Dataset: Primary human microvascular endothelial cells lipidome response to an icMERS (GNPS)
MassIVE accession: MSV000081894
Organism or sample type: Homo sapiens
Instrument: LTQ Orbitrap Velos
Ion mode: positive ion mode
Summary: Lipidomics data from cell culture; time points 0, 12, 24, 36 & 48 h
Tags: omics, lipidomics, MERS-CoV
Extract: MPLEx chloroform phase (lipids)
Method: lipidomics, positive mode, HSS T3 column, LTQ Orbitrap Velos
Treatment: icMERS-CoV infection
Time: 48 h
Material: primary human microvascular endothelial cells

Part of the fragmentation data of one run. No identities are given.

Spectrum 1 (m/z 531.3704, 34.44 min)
# ++++, >60%
475.2636
# +++, 25-60%
513.4272
# ++, 5-25%
419.3299	512.7696
# +, <5%
489.3974	486.4899	457.3026	514.4282

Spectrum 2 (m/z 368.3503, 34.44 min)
# ++++, >60%
368.3531
# +++, 25-60%
298.3096	350.3408
# ++, 5-25%
282.3148	112.0753	310.3098	326.3413
# +, <5%
270.3151	322.3464	353.2101

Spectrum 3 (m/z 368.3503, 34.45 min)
# ++++, >60%
350.3826
# +++, 25-60%
340.3889
# ++, 5-25%
298.3724	310.3473	282.3311
# +, <5%
332.3839

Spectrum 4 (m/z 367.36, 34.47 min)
# ++++, >60%
349.3367
# ++, 5-25%
331.3573	309.3322	123.0947	311.3013	137.1224	191.1145	109.1420	95.0504	283.2872

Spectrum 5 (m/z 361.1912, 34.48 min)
# ++++, >60%
361.1918	305.1293
# ++, 5-25%
249.0670

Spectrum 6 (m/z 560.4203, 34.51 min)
# ++++, >60%
417.2563	361.1918
# +++, 25-60%
473.3184	459.2639
# ++, 5-25%
486.3159	338.8387	104.9030	189.1665	286.2773	530.9051

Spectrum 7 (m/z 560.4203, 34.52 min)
# ++++, >60%
542.5455	473.3231	543.4284
# +++, 25-60%
504.3801	541.6186	515.4184
# ++, 5-25%
502.5243	503.4151	525.4642	514.5082

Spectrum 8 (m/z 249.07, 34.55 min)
# ++++, >60%
231.1863
# ++, 5-25%
123.1328	109.0605	175.1931	221.1002	203.2328	149.1125	189.2238	137.1389	193.2155

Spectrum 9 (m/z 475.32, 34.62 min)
# ++++, >60%
419.2956	418.3745
# ++, 5-25%
363.2783	417.3207	362.2499
# +, <5%
457.4400

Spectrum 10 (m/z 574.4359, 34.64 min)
# ++++, >60%
102.1273

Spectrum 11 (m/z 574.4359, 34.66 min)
# ++++, >60%
556.4391	557.4576	529.3813
# +++, 25-60%
518.4224	473.4836	462.3523	517.4083	461.3004
# ++, 5-25%
539.4376	555.5354

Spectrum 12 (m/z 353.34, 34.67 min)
# ++++, >60%
109.1008	149.1322	123.1166
# +++, 25-60%
111.1164	97.1007	335.3307	125.0957	151.1478	191.1793	137.1320

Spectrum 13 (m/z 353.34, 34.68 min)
# ++++, >60%
335.3648
# +++, 25-60%
317.3482
# ++, 5-25%
191.1226	149.1257	123.0677	109.0890	111.0930	125.1118	151.1469	97.1220

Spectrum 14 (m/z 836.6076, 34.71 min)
# ++++, >60%
227.1683
# ++, 5-25%
819.6438	651.5733	255.2297
# +, <5%
487.3456	818.7312	199.1604

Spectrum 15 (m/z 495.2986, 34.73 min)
# ++++, >60%
477.4723
# +++, 25-60%
439.2992
# ++, 5-25%
478.5360	435.4422	476.4059	437.3998	453.3939	421.3423	459.4651
# +, <5%
267.2514

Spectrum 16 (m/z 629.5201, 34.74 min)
# ++++, >60%
629.5212
# +++, 25-60%
517.3960
# ++, 5-25%
431.3356	543.4602	475.3986
# +, <5%
461.3335	487.3980	363.2735	614.4975

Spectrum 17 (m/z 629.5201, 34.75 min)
# ++++, >60%
517.3966
# ++, 5-25%
431.3535	543.4378	487.4039	461.3179
# +, <5%
364.2981

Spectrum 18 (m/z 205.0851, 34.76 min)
# ++++, >60%
205.0885	135.1166	149.1324
# +++, 25-60%
135.0809	121.1002	123.1159	149.0598	120.0125	105.0107	91.8981

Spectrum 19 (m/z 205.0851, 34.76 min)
# ++++, >60%
149.0339
# ++, 5-25%
187.1448	135.1451	177.2174	109.1245

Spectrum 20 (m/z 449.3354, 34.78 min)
# ++++, >60%
431.4184
# ++, 5-25%
413.4947	123.0917	393.3126	109.1317	389.4784	391.3668	403.4066
# +, <5%
375.3999	137.0915

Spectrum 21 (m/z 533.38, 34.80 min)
# ++++, >60%
515.4545
# +++, 25-60%
474.3152
# ++, 5-25%
475.4680	473.4301	516.3793	477.3828	497.5152	421.3452	488.4097	193.1390

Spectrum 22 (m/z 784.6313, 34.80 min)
# ++++, >60%
184.0730	361.1917	312.3251	417.2543
# ++, 5-25%
207.9978	473.3173	312.3613	577.5206
# +, <5%
298.3087	120.9653

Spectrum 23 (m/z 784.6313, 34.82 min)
# ++++, >60%
473.3113
# ++, 5-25%
312.3506	417.2697

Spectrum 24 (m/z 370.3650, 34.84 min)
# ++++, >60%
352.3567
# ++, 5-25%
324.3254	314.1870	95.0851	325.3288	109.1009	340.3565	97.1007
# +, <5%
123.1167	111.1165

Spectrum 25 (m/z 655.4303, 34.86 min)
# ++++, >60%
543.3990
# ++, 5-25%
588.9406	369.1873	195.1006	599.2701	332.1444	209.9358	95.0849	354.2438	131.9018

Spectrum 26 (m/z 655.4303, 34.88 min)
# ++++, >60%
638.3116
# +++, 25-60%
543.3656	637.3990	599.4396
# ++, 5-25%
597.5103	529.3659	609.4410	619.6887	449.5189	581.5770

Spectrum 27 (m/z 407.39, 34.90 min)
# ++++, >60%
389.3766
# ++, 5-25%
349.3557	123.0721	295.2015	371.4566	151.1180	165.1161	137.1502	365.3556	351.3556

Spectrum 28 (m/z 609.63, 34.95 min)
# ++++, >60%
553.3052
# +++, 25-60%
312.3258	283.2632	591.3599	227.1992	497.2349
# ++, 5-25%
495.2624	355.0679	535.2936	255.2317

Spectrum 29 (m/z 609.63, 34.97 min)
# ++++, >60%
312.3726
# ++, 5-25%
298.3211	553.4041	609.6347	591.5565	355.1631	592.5441

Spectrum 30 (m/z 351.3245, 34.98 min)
# ++++, >60%
137.1323	123.1165	109.1008	351.3230	183.1376
# +++, 25-60%
95.0850	333.3144	151.1478	97.1007	111.1164

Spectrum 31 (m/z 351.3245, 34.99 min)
# ++++, >60%
333.3606
# ++, 5-25%
267.2569	315.3542	207.2030	239.2593	253.2431	281.2721	165.1448	225.2359	249.2466

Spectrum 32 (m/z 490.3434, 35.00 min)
# ++++, >60%
378.2975
# +++, 25-60%
109.1007
# ++, 5-25%
293.9789	219.1377	255.2770	180.8850	168.1501	146.0343	99.0723

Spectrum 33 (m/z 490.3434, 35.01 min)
# ++++, >60%
473.3622
# +++, 25-60%
472.4096
# ++, 5-25%
455.2773	329.2406	378.3383	151.1400	434.4188	454.3401

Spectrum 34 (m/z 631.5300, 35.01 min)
# ++++, >60%
631.5284
# ++, 5-25%
518.3993	519.4024	432.3388	476.4021	433.3419
# +, <5%
477.4044	431.3356	545.4661	544.4640

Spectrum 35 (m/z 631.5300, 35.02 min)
# ++++, >60%
518.4716
# +++, 25-60%
519.3816
# ++, 5-25%
517.5312	432.3716	544.5217	431.3783	545.4963	476.4580	488.4655	433.3505

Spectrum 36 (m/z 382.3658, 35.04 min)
# ++++, >60%
354.4231	364.3917
# ++, 5-25%
323.3498	365.3121	322.3774	324.3285	352.3728	312.3665
# +, <5%
337.4067	298.3133

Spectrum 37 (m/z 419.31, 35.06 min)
# ++++, >60%
363.2050
# +++, 25-60%
127.0868	293.1509	401.4160	275.1196
# ++, 5-25%
362.2583	85.1170	279.1490	261.2085	149.0804

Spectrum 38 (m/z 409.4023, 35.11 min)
# ++++, >60%
109.1008	123.1166	111.1164
# +++, 25-60%
97.1007	137.1322	95.0851	151.1478	125.1322	165.1636	353.2469

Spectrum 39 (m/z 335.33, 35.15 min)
# ++++, >60%
317.3272
# +++, 25-60%
167.1079	191.1932
# ++, 5-25%
123.1214	233.2126	125.1661	111.0907	149.0919	95.0952	137.0911

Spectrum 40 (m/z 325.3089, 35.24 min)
# ++++, >60%
307.3480	257.2583	69.0617
# +++, 25-60%
289.2964
# ++, 5-25%
137.1318	255.2734	279.3183	269.3006	283.2918	163.2077

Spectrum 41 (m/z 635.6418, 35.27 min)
# ++++, >60%
523.2590
# +++, 25-60%
579.3211
# ++, 5-25%
467.1947

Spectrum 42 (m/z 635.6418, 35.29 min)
# ++++, >60%
338.3115	579.3372
# ++, 5-25%
298.2945	617.5281	580.3437	523.3527	618.5338
# +, <5%
575.5623

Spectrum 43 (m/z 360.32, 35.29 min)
# ++++, >60%
360.3231
# +++, 25-60%
305.1292
# ++, 5-25%
249.0672

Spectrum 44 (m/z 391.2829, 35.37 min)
# ++++, >60%
149.0338	279.1696
# +++, 25-60%
113.1054
# ++, 5-25%
167.0253	373.4295	261.2073

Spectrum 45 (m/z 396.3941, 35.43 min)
# ++++, >60%
378.3734
# ++, 5-25%
354.3887	368.3867	360.3633	323.3520	379.3682	327.2587	338.3676	298.3661
# +, <5%
97.1018

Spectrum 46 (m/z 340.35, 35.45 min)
# ++++, >60%
323.3607
# +++, 25-60%
305.3514
# ++, 5-25%
242.2804
# +, <5%
304.3736	256.3004	270.3254

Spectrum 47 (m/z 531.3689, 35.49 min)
# ++++, >60%
513.3750
# +++, 25-60%
475.3513
# ++, 5-25%
486.2818	474.4031	514.2829	473.4327	419.2736	325.2204	489.1953
# +, <5%
418.4034

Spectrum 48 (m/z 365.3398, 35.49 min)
# ++++, >60%
113.0593	123.1165	109.1008	137.1322	365.3418	151.1478
# +++, 25-60%
95.0850	155.1065	137.0959	123.0801

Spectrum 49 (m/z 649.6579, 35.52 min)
# ++++, >60%
312.3018
# +++, 25-60%
338.3616
# ++, 5-25%
631.6581	589.5647	593.4539	632.6606
# +, <5%
575.3907	517.5172

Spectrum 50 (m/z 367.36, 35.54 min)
# ++++, >60%
349.3664
# +++, 25-60%
331.3387
# ++, 5-25%
123.1456	309.2909	137.1387	191.2150	311.2475	109.1357	95.1139	125.1226

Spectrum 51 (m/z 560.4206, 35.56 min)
# ++++, >60%
473.2704	542.4955	543.5518
# +++, 25-60%
504.3725	541.5338
# ++, 5-25%
503.4239	525.4921	501.6109	476.4335	502.5226

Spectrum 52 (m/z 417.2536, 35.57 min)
# ++++, >60%
361.1918
# ++, 5-25%
305.1293	417.2541

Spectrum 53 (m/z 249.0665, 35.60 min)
# ++++, >60%
231.2009
# +++, 25-60%
165.2111
# ++, 5-25%
123.1540	149.0433	203.1913	109.1443	176.1790	189.1621	191.2335	213.0949

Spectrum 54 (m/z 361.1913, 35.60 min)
# ++++, >60%
305.1294	249.0670	306.1328
# +++, 25-60%
361.1920	250.0702

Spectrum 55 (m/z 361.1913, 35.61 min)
# ++++, >60%
306.1333	305.1508
# +, <5%
344.2702	249.1780

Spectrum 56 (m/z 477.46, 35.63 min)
# ++++, >60%
459.4478
# ++, 5-25%
151.1275	477.4643	421.3041	460.3847	441.4665	193.1132	109.1002	123.0794	420.4033

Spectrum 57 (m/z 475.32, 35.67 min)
# ++++, >60%
419.2903	418.3627
# ++, 5-25%
363.2553	417.5085	362.2497
# +, <5%
457.5612

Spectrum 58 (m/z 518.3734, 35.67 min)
# ++++, >60%
417.2544	361.1917
# +++, 25-60%
432.3385	473.3163
# ++, 5-25%
431.3351	364.2766	363.2726
# +, <5%
488.4009	462.3356	389.2836

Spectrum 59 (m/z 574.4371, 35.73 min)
# ++++, >60%
556.4821	255.3168	227.2160
# +++, 25-60%
557.4848	256.2528	529.3708	461.4200	555.4857	565.4129	228.2701

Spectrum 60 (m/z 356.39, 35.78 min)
# ++++, >60%
338.4144
# +++, 25-60%
300.3441	339.3496
# ++, 5-25%
212.2009	328.3940	184.2171
# +, <5%
113.0722	296.3586	268.2654

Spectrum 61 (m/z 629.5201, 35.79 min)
# ++++, >60%
629.5213
# +++, 25-60%
517.3960
# ++, 5-25%
431.3356	543.4600	475.3985
# +, <5%
487.3983	461.3339	363.2732	614.4982

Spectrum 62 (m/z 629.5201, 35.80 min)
# ++++, >60%
517.3850
# ++, 5-25%
431.3618	543.4509	487.4131
# +, <5%
461.3427	364.2921	518.0865

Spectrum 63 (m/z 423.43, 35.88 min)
# ++++, >60%
405.3576
# +++, 25-60%
99.0842	140.1069	367.2919	155.1012
# ++, 5-25%
377.3340	350.3384	406.2997	123.0949	387.3583

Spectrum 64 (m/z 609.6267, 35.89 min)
# ++++, >60%
312.3255	553.3048
# +++, 25-60%
535.2962	479.2349	298.3099	497.2389
# ++, 5-25%
439.2025	591.3604	495.2651	355.0700

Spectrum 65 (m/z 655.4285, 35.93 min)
# ++++, >60%
543.4315	637.5637
# +++, 25-60%
599.4059
# ++, 5-25%
638.5751	553.4373	595.6304	371.3383	619.6102	539.6423	581.5245

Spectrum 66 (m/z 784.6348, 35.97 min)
# ++++, >60%
361.1917
# +++, 25-60%
184.0729	417.2545
# ++, 5-25%
312.3250	305.1292	207.9976

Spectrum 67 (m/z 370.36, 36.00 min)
# ++++, >60%
352.3734
# +++, 25-60%
314.3569
# ++, 5-25%
335.3925	353.3277	334.3834	296.3174	325.3798
# +, <5%
323.3806	342.4087	167.2117

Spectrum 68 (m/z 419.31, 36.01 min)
# ++++, >60%
149.0230
# ++, 5-25%
363.1985	362.1955	307.1358
# +, <5%
306.1350	109.1007	167.0321

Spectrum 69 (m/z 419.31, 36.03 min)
# ++++, >60%
275.0788	127.1469
# +++, 25-60%
293.1435
# ++, 5-25%
363.2457	289.1398	261.1868	113.1171	141.1496	149.0331	362.2612

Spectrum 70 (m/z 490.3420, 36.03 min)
# ++++, >60%
378.1899
# +++, 25-60%
377.1866	434.2527
# ++, 5-25%
322.1283	321.1241
# +, <5%
433.2431	387.1032	198.1041	375.8313	316.7469

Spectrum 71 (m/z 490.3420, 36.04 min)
# ++++, >60%
434.2466
# +++, 25-60%
473.3719	433.3894
# ++, 5-25%
472.4282	378.2946
# +, <5%
432.5152	455.3134

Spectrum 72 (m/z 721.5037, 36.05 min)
# ++++, >60%
663.5670	661.6418	703.5734
# +++, 25-60%
704.5264	665.4930	184.0731
# ++, 5-25%
591.4455	647.7524	710.4078	623.5073

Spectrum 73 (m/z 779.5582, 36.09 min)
# ++++, >60%
761.6246	719.7331	721.6002	655.5845
# +++, 25-60%
283.3318	594.6548	720.5470	441.4757	691.4794	762.5868

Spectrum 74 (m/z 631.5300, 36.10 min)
# ++++, >60%
631.5285
# ++, 5-25%
519.4031	518.3997	432.3383	433.3412	476.4022	545.4663
# +, <5%
431.3353	477.4056	364.2806

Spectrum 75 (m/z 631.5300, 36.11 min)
# ++++, >60%
519.4312	518.4318
# ++, 5-25%
613.5593	432.3947	545.4841	517.4713	433.4188	544.4831	614.6104	488.3589

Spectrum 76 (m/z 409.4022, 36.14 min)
# ++++, >60%
109.1008	123.1165	111.1165
# +++, 25-60%
95.0850	151.1477	97.1007	137.1322	165.1633	125.1321
# ++, 5-25%
409.4045

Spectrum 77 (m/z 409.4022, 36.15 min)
# ++++, >60%
391.3797
# ++, 5-25%
373.3903	151.1133	123.0964	109.0825	193.1777	165.1683	125.0569	137.1003	111.1100

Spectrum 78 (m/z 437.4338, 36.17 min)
# ++++, >60%
419.3813	151.1224
# +++, 25-60%
193.1856	123.1231	109.0789	401.3811	137.0949	165.1610	125.1163	179.1794

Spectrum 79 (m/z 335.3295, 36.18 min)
# ++++, >60%
335.3303
# ++, 5-25%
123.1165	109.1008	167.1427	111.1164	125.0957	191.1790	317.3200	95.0850	97.1007

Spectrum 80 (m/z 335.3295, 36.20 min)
# ++++, >60%
317.3362
# +++, 25-60%
191.1808	167.1660
# ++, 5-25%
109.1065	125.1073	97.1246	149.1660	233.2770	85.1194	137.1198

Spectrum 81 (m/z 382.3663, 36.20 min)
# ++++, >60%
323.3299
# +++, 25-60%
284.3304
# ++, 5-25%
282.3148	322.3456	354.3719	364.3586	312.3253	99.0436	340.3565	352.3562

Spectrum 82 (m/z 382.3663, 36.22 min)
# ++++, >60%
354.4044	364.3932
# +++, 25-60%
284.3369	323.3611
# ++, 5-25%
327.0483	282.3264	365.3936	322.3996	324.3931	340.3738

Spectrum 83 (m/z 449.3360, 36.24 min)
# ++++, >60%
431.3857
# ++, 5-25%
413.3808	123.1312	391.4330	389.4200	151.1858	432.2946
# +, <5%
393.2696	165.1757	179.1306

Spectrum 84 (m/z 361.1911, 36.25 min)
# ++++, >60%
361.1919	305.1294
# ++, 5-25%
249.0670

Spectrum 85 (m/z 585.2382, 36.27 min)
# ++++, >60%
568.2761
# +++, 25-60%
567.5638	211.1948
# ++, 5-25%
340.0116	529.3810	475.4033
# +, <5%
441.3414	419.3172

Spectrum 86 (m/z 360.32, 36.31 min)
# ++++, >60%
305.1294
# +++, 25-60%
249.0670
# ++, 5-25%
360.3233

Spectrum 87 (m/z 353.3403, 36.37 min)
# ++++, >60%
335.3216
# ++, 5-25%
317.3438	123.1305	167.1440	191.1636	295.3298	109.0957	143.1281	149.1429	303.3325

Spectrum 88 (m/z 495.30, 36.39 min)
# ++++, >60%
477.4878	439.2843
# +++, 25-60%
448.4944	478.5095	435.5192
# ++, 5-25%
421.4455	476.5467	459.5433	437.4520	155.0922

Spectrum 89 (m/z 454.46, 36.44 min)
# ++++, >60%
437.4185
# +++, 25-60%
436.4584
# +, <5%
394.3909	419.4662	409.4588	329.2242	123.1576	391.4619

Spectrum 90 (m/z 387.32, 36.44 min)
# ++++, >60%
387.3246	201.1270
# ++, 5-25%
173.0957	219.1375

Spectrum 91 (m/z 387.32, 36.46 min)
# ++++, >60%
201.1328	370.3530
# +++, 25-60%
369.3296
# ++, 5-25%
331.2565	173.1876	219.2559
# +, <5%
149.1633	261.2422	202.1662	303.3117

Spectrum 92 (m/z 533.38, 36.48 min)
# ++++, >60%
515.4705
# +++, 25-60%
473.4853
# ++, 5-25%
475.5221	474.3816	488.4693	459.4926	477.3929	516.3996	421.3312	497.4491

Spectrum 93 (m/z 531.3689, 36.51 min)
# ++++, >60%
513.3744	475.2743
# ++, 5-25%
486.4458	473.4521	403.2253	457.4173	496.3577	419.3422	495.6872	514.3701

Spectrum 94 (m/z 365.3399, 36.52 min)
# ++++, >60%
113.0593	109.1009	123.1165	137.1323	95.0851
# +++, 25-60%
151.1478	137.0958	123.0801	97.1007	127.0751

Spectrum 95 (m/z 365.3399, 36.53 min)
# ++++, >60%
347.3628
# +++, 25-60%
319.3765	281.2517
# ++, 5-25%
239.2221	267.2391	225.1930	295.2366	253.2271	211.1877	197.1551

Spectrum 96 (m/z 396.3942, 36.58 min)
# ++++, >60%
378.3595
# +++, 25-60%
354.3939	323.3563
# ++, 5-25%
360.3538	336.4166	379.3515	298.3316	154.1483	337.3553	270.2301

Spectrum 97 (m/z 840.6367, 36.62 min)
# ++++, >60%
227.2000
# ++, 5-25%
255.2314	199.1689
# +, <5%
184.0730	283.2626

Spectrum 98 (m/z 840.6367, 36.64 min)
# ++++, >60%
227.1494
# ++, 5-25%
255.2051	655.6251	822.6113	823.6661	199.1646	283.2507
# +, <5%
271.2552	840.6265	359.3538

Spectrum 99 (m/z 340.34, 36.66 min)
# ++++, >60%
323.3507
# +++, 25-60%
305.3369
# ++, 5-25%
304.3133
# +, <5%
242.2646	312.3802	303.3032	270.3131	284.2968

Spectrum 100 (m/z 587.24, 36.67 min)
# ++++, >60%
569.6618	570.2756
# ++, 5-25%
211.1828	568.6724	531.3576	529.5578	342.0967	212.1975	475.4586	213.2062
